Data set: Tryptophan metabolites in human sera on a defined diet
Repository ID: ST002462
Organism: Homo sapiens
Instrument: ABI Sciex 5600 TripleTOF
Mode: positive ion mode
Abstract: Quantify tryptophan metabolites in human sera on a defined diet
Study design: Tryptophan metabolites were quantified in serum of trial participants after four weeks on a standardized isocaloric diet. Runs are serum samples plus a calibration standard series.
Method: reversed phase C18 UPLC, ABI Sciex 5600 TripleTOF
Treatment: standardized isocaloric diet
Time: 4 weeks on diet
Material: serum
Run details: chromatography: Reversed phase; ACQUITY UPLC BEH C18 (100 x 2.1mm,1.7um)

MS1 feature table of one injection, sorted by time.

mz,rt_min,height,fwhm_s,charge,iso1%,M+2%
91.512,19.51,4.1e1,32,-,-,-
107.094,19.51,3.8e1,9,-,-,-
85.001,19.51,2.5e1,18,-,-,-
123.091,19.55,3.3e1,18,-,-,-
80.998,19.55,2.0e1,18,-,-,-
126.978,19.59,2.6e2,21,-,-,-
130.019,19.59,1.7e2,25,-,-,-
106.012,19.59,5.2e1,25,-,-,-
85.947,19.63,3.3e1,14,-,-,-
53.016,19.67,2.9e2,14,-,-,-
103.965,19.67,2.0e2,11,-,-,-
205.107,19.67,1.7e2,9,-,-,-
81.943,19.67,1.1e2,21,-,-,-
234.115,19.78,7.8e1,51,-,-,-
150.943,19.78,5.5e1,21,-,-,-
122.029,19.78,4.4e1,16,-,-,-
83.055,19.78,2.4e1,16,-,-,-
145.049,19.82,3.6e2,9,-,-,-
125.975,19.82,9.6e1,14,-,-,-
102.099,19.82,8.7e1,30,-,-,-
160.976,19.86,8.0e1,9,-,-,-
205.109,19.90,1.2e2,14,-,-,-
